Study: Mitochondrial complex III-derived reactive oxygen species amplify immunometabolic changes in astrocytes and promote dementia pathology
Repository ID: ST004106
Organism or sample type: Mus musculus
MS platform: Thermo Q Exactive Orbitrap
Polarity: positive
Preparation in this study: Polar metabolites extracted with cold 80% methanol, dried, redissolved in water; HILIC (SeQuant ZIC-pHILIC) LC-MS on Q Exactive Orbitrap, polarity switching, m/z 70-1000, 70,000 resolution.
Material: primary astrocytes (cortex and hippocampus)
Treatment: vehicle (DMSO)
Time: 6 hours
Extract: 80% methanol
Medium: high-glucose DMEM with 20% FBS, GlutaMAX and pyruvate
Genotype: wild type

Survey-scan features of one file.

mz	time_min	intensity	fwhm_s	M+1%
185.128	13.59	4.5e4	21	-
177.050	13.62	2.0e5	13	-
176.037	13.62	2.0e5	14	-
627.200	13.62	8.9e4	14	30
199.032	13.62	6.7e4	11	-
534.828	13.62	4.1e4	24	-
375.114	13.64	4.5e4	16	-
295.996	13.66	7.8e4	13	-
263.087	13.68	1.6e5	13	-
369.249	13.68	1.2e5	23	-
172.116	13.68	4.2e4	307	-
247.093	13.70	4.8e5	132	11
274.014	13.70	3.6e5	18	9
426.006	13.70	4.9e4	13	-
404.025	13.72	3.3e5	15	9
262.092	13.72	4.0e4	18	-
357.249	13.74	3.1e5	25	-
340.080	13.74	9.4e4	15	-
310.095	13.74	8.2e4	16	-
276.118	13.74	6.1e4	16	-
147.113	13.76	2.3e5	18	-
733.104	13.76	1.8e5	15	36
298.187	13.76	1.6e5	15	-
179.128	13.76	8.0e4	29	-
246.109	13.78	4.9e4	44	-
366.096	13.80	3.2e5	14	16
324.085	13.80	8.7e4	11	-
831.081	13.80	8.0e4	14	47
179.048	13.80	7.8e4	14	-
588.073	13.80	7.5e4	14	-
249.071	13.80	7.4e4	11	-
657.124	13.80	7.3e4	16	-
306.075	13.80	7.1e4	14	-
358.253	13.80	5.9e4	23	-
651.115	13.80	4.8e4	13	-
853.058	13.80	4.0e4	15	-
192.050	13.82	2.0e5	13	-
304.024	13.82	4.9e4	14	-
323.078	13.82	4.8e4	13	-
248.142	13.85	5.5e4	22	-
228.026	13.85	5.1e4	15	-
328.940	13.87	4.3e4	21	-
187.000	13.89	4.1e5	17	-
347.972	13.89	7.4e4	18	-
140.995	13.89	4.8e4	15	-
208.982	13.91	1.6e5	17	-
204.027	13.91	8.5e4	14	-
404.923	13.93	1.2e5	19	19
556.137	13.93	6.5e4	15	-
230.964	13.95	8.3e4	19	-
330.073	13.97	6.0e4	59	-
524.882	13.97	4.5e4	18	-
426.905	13.97	4.5e4	19	-
502.900	13.97	3.9e4	25	-
442.146	13.99	4.0e5	13	26
238.038	13.99	1.4e5	13	-
464.128	13.99	7.0e4	13	-
295.093	13.99	6.5e4	13	-
379.915	14.02	2.1e5	54	-
327.079	14.02	8.3e4	13	-
305.097	14.04	1.8e5	13	12
277.102	14.04	1.1e5	13	-
499.862	14.04	4.2e4	23	-
590.089	14.06	7.4e4	16	-
218.150	14.10	5.4e4	21	-
158.922	14.10	4.0e4	28	-
399.890	14.12	4.0e4	28	-
372.045	14.15	9.2e4	14	-
458.848	14.15	9.2e4	25	-
477.879	14.15	5.6e4	55	30
300.891	14.15	4.1e4	22	-
259.956	14.15	4.1e4	57	-
142.948	14.17	3.1e5	28	-
243.983	14.17	1.2e5	28	-
240.925	14.17	9.0e4	27	-
234.077	14.17	9.0e4	52	-
420.929	14.17	5.0e4	26	-
377.000	14.19	1.5e5	12	-
191.139	14.19	1.4e5	16	-
262.906	14.19	1.1e5	23	-
380.857	14.19	7.7e4	25	-
263.087	14.21	1.4e5	14	-
322.965	14.21	9.7e4	28	-
183.974	14.21	9.5e4	31	-
164.930	14.21	4.5e4	23	-
313.064	14.23	7.1e4	13	-
291.082	14.26	1.0e5	14	-
249.071	14.32	2.5e5	14	10
438.977	14.32	7.8e4	21	-
212.953	14.32	5.9e4	12	-
329.962	14.32	4.0e4	13	-
386.913	14.34	5.8e4	13	-
436.856	14.36	4.9e4	8	-
190.971	14.38	1.1e5	13	-
186.016	14.38	7.9e4	14	-
278.909	14.38	4.3e4	24	-
192.032	14.40	4.0e5	18	9
168.989	14.40	2.1e5	13	-
444.031	14.40	1.9e5	19	12
775.211	14.40	6.6e4	15	29
210.016	14.43	9.2e4	11	-
118.082	14.43	5.0e4	68	-
822.844	14.43	4.6e4	20	-
569.953	14.43	4.3e4	18	-
506.944	14.45	5.0e5	15	23
239.139	14.45	2.6e5	198	15
564.997	14.45	1.6e5	18	30
626.903	14.45	1.0e5	22	-
724.874	14.45	8.6e4	20	32
192.005	14.45	4.5e4	10	-
604.921	14.47	3.1e5	19	23
524.955	14.47	2.3e5	18	-
621.939	14.47	1.9e5	14	22
702.897	14.47	1.6e5	20	22
719.915	14.47	1.3e5	14	30
431.891	14.47	9.6e4	15	-
541.982	14.47	7.5e4	16	-
202.997	14.47	7.1e4	16	-
448.908	14.47	6.1e4	11	-
528.924	14.47	4.3e4	18	-
244.023	14.49	2.8e5	19	16
258.110	14.49	2.2e5	20	-
137.983	14.49	1.1e5	13	-
252.977	14.49	6.1e4	13	-
248.021	14.49	4.9e4	8	-
317.991	14.49	4.8e4	11	-
276.964	14.49	4.5e4	13	-
179.009	14.49	4.0e4	13	-
142.938	14.51	2.0e5	22	-
133.028	14.51	1.3e5	10	-
248.076	14.51	8.0e4	19	-
379.896	14.51	6.2e4	15	-
257.932	14.51	4.8e4	14	-
183.965	14.53	1.5e5	20	-
374.941	14.53	1.5e5	14	15
436.845	14.53	6.6e4	16	-
453.863	14.53	4.7e4	11	-
181.014	14.53	4.4e4	35	-
300.974	14.55	1.7e5	23	15
262.887	14.55	7.3e4	18	-
357.924	14.57	1.5e5	23	-
253.046	14.57	4.1e4	14	-
414.873	14.59	7.5e4	23	-
379.906	14.59	5.8e4	24	-
155.079	14.62	6.1e4	19	-
436.857	14.64	4.2e4	8	-
723.887	14.66	5.2e4	14	-
603.937	14.68	2.2e5	17	17
701.913	14.68	1.0e5	17	-
115.086	14.70	4.3e5	27	6
546.987	14.70	2.9e5	17	23
522.987	14.70	2.2e5	17	17
625.919	14.70	5.2e4	18	-
527.941	14.72	7.3e4	15	-
365.049	14.72	4.9e4	13	-
189.134	14.74	8.2e4	22	-
264.053	14.76	6.2e4	15	-
215.016	14.78	5.0e5	15	7
275.024	14.78	3.5e5	18	14
354.006	14.78	3.1e5	20	18
251.160	14.78	1.2e5	20	-
375.988	14.81	7.2e4	22	-
407.030	14.81	4.6e4	11	-
315.067	14.81	4.0e4	18	-
334.962	14.81	4.0e4	24	-
256.030	14.83	1.5e5	18	15
297.006	14.83	1.2e5	23	17
236.998	14.83	9.4e4	22	-
274.040	14.83	7.8e4	18	-
410.957	14.87	1.4e5	20	21
322.992	14.87	8.0e4	31	-
508.934	14.87	4.1e4	18	-
414.884	14.89	1.2e5	50	14
432.939	14.89	9.9e4	23	20
362.985	14.89	4.1e4	38	-
222.055	14.91	5.3e4	44	-
357.933	14.93	2.0e5	54	14
120.102	14.93	8.1e4	285	-
161.121	14.93	7.3e4	13	-
714.726	14.93	5.9e4	19	-
714.475	14.93	4.2e4	26	-
714.642	14.95	8.2e4	28	-
163.108	14.95	6.0e4	22	-
379.915	15.00	1.4e5	48	-
181.028	15.00	1.2e5	32	-
306.075	15.02	4.6e4	32	-
243.118	15.04	3.9e4	22	-
162.125	15.06	8.7e4	22	-
183.110	15.08	2.4e5	19	7
436.866	15.08	7.3e4	45	-
281.074	15.08	5.8e4	17	-
714.893	15.08	5.7e4	35	-
240.925	15.13	7.3e4	43	-
340.063	15.13	5.7e4	37	-
380.857	15.13	4.0e4	40	-
301.984	15.13	3.9e4	54	-
262.906	15.15	7.8e4	44	-
458.848	15.15	6.3e4	37	-
259.956	15.15	3.9e4	50	-
477.879	15.15	3.9e4	58	-
142.948	15.17	3.1e5	51	-
446.083	15.19	3.9e4	12	-
424.101	15.21	2.1e5	13	16
434.984	15.21	1.0e5	16	-
779.700	15.21	4.1e4	24	-
300.983	15.23	2.5e5	58	-
322.965	15.23	9.5e4	43	-
164.930	15.23	6.1e4	50	-
281.938	15.23	4.5e4	41	-
243.983	15.26	1.7e5	46	16
714.558	15.26	4.8e4	21	-
300.891	15.26	4.3e4	37	-
372.035	15.28	1.5e5	17	-
183.974	15.28	8.8e4	50	-
247.003	15.28	5.2e4	43	-
284.959	15.30	5.6e4	41	-
302.980	15.32	4.4e4	59	-
466.112	15.34	5.5e4	14	-
487.213	15.36	4.8e4	27	-
763.900	15.39	4.8e4	16	-
643.943	15.41	1.9e5	17	27
545.964	15.41	1.6e5	21	27
581.003	15.41	9.2e4	18	22
741.919	15.41	7.3e4	16	28
562.993	15.43	1.5e5	19	19
665.925	15.43	6.0e4	14	-
563.977	15.45	3.5e5	18	23
586.993	15.45	1.6e5	22	27
714.475	15.45	4.2e4	17	-
347.142	15.45	4.2e4	26	-
585.959	15.45	4.0e4	17	-
264.053	15.45	3.9e4	14	-
325.160	15.47	3.3e5	26	13
341.003	15.49	1.3e5	22	-
223.082	15.49	5.2e4	51	-
358.029	15.49	4.5e4	18	-
714.892	15.56	4.1e4	16	-
714.809	15.58	6.0e4	26	-
692.071	15.58	5.7e4	24	-
147.102	15.60	7.9e4	20	-
790.048	15.60	5.0e4	10	-
174.123	15.60	4.7e4	15	-
463.012	15.62	1.0e5	39	-
484.994	15.62	6.8e4	41	-
670.103	15.62	4.1e4	19	-
189.134	15.64	1.2e5	18	-
118.082	15.64	5.5e4	96	-
72.081	15.66	1.0e5	66	-
163.107	15.66	4.6e4	23	-
225.089	15.66	4.0e4	24	-
178.122	15.66	4.0e4	19	-
147.104	15.68	1.9e5	9	-
857.668	15.68	4.2e4	13	-
185.165	15.68	3.9e4	204	-
147.106	15.71	5.1e5	16	-
102.128	15.71	2.6e5	376	-
268.060	15.71	5.4e4	34	-
511.139	15.73	1.7e5	20	-
435.146	15.73	1.2e5	23	-
327.079	15.73	1.0e5	32	-
146.165	15.73	9.3e4	62	-
102.091	15.73	8.5e4	50	-
112.076	15.73	7.2e4	26	-
291.112	15.73	7.0e4	23	-
603.024	15.73	6.9e4	18	-
533.124	15.73	6.8e4	25	-
399.144	15.73	5.9e4	29	-
228.232	15.73	4.1e4	223	-
727.145	15.75	3.1e5	14	24
308.217	15.75	3.0e5	50	-
581.040	15.75	1.0e5	13	-
231.100	15.75	9.0e4	30	-
873.252	15.75	7.7e4	11	-
340.189	15.75	7.6e4	18	-
559.269	15.75	5.8e4	14	-
293.218	15.77	4.4e5	14	13
166.054	15.77	2.2e5	280	-
422.035	15.77	1.8e5	15	-
289.053	15.77	1.6e5	28	-
267.070	15.77	8.6e4	33	-
111.092	15.77	7.8e4	187	-
387.030	15.77	7.6e4	34	-
171.095	15.77	5.0e4	299	-
413.164	15.79	3.3e5	20	21
315.187	15.79	3.3e5	20	21
405.008	15.79	3.1e5	15	13
140.107	15.79	4.3e4	325	-
415.152	15.79	4.2e4	14	-
191.076	15.81	2.5e5	29	-
749.128	15.81	1.3e5	14	-
130.090	15.81	1.3e5	16	-
147.124	15.81	1.1e5	18	-
359.203	15.81	1.0e5	19	-
337.169	15.81	9.6e4	20	-
74.023	15.81	5.4e4	23	-
309.221	15.81	5.1e4	24	-
952.521	15.81	4.9e4	13	-
461.292	15.81	4.9e4	14	-
136.112	15.81	3.9e4	272	-
89.107	15.83	2.1e5	49	-
320.217	15.83	9.5e4	38	-
101.107	15.83	8.6e4	21	-
513.128	15.83	6.4e4	23	-
131.083	15.83	6.2e4	20	-
512.142	15.83	4.2e4	26	-
250.037	15.85	8.9e4	25	-
147.065	15.85	6.8e4	15	-
779.610	15.85	4.9e4	13	-
269.056	15.85	4.8e4	37	-
267.058	15.87	3.3e5	35	-
275.207	15.87	6.7e4	24	-
230.104	15.87	6.0e4	29	-
329.068	15.87	5.1e4	24	-
118.082	15.87	4.7e4	96	-
151.086	15.89	4.0e4	311	-
104.082	15.91	7.6e4	58	-
365.035	15.94	1.9e5	37	-
251.085	15.94	1.6e5	37	-
289.040	15.94	1.3e5	37	-
425.014	15.94	4.3e4	35	-
387.017	16.00	1.1e5	39	-
158.092	16.04	3.9e5	9	-
226.072	16.06	6.2e4	240	-
414.883	16.06	4.0e4	16	-
100.112	16.13	4.3e4	115	-
125.107	16.15	5.3e4	394	-
70.065	16.17	1.4e5	11	-
175.129	16.19	2.8e5	30	-
118.082	16.19	6.6e4	28	-
139.086	16.19	4.4e4	320	-
81.045	16.21	4.3e5	10	-
177.122	16.21	3.7e5	30	-
253.096	16.21	6.4e4	29	-
203.183	16.21	6.0e4	161	-
469.190	16.21	4.3e4	13	-
168.123	16.21	3.9e4	104	-
172.133	16.21	3.9e4	43	-
184.045	16.23	1.8e5	210	-
70.065	16.23	1.7e5	8	-
513.001	16.23	7.3e4	25	-
187.037	16.23	5.1e4	100	-
441.170	16.23	4.3e4	18	-
349.230	16.25	2.8e5	15	14
386.206	16.25	1.8e5	28	-
175.106	16.25	1.6e5	28	-
336.091	16.25	1.5e5	27	-
317.059	16.25	1.4e5	26	-
162.034	16.25	9.8e4	131	-
157.108	16.25	9.6e4	21	-
155.118	16.25	5.2e4	48	-
415.036	16.25	4.4e4	29	-
180.074	16.25	4.3e4	16	-
130.097	16.27	4.6e5	28	6
279.091	16.27	1.7e5	28	-
298.135	16.27	9.6e4	25	-
114.102	16.27	5.5e4	24	-
257.109	16.29	2.9e5	25	-
124.024	16.29	2.5e5	273	13
295.065	16.29	1.6e5	25	-
371.212	16.29	1.3e5	15	-
142.035	16.29	1.0e5	205	-
469.175	16.29	5.7e4	15	-
117.102	16.29	4.1e4	329	-
437.005	16.29	4.0e4	21	-
295.077	16.31	3.4e5	25	-
219.082	16.31	1.8e5	26	-
317.046	16.31	1.6e5	29	25
393.041	16.31	1.5e5	28	-
355.085	16.31	1.1e5	27	-
155.081	16.31	6.2e4	81	-
213.074	16.31	5.9e4	23	-
118.082	16.31	5.7e4	63	-
195.123	16.31	5.4e4	78	-
373.321	16.31	4.6e4	270	-
511.011	16.31	4.0e4	19	-
491.018	16.34	7.8e4	27	-
371.199	16.34	7.7e4	15	-
181.162	16.34	6.7e4	349	-
415.023	16.36	9.9e4	27	-
116.143	16.36	7.5e4	363	-
259.106	16.36	4.3e4	21	-
175.059	16.36	4.3e4	14	-
161.117	16.40	5.1e4	311	-
81.045	16.42	4.5e5	73	-
207.081	16.42	9.9e4	52	-
167.055	16.42	6.7e4	268	-
259.190	16.42	5.2e4	99	-
167.081	16.42	5.2e4	233	-
122.096	16.44	1.2e5	384	-
88.076	16.46	9.4e4	369	-
392.287	16.46	6.1e4	367	-
210.100	16.46	5.3e4	90	-
157.108	16.46	5.2e4	9	-
160.097	16.46	4.7e4	308	-
124.076	16.48	4.9e4	357	-
151.096	16.55	9.5e4	369	-
412.894	16.55	4.0e4	71	-
79.021	16.57	3.5e5	80	-
204.045	16.61	7.6e4	146	-
221.017	16.61	4.0e4	98	-
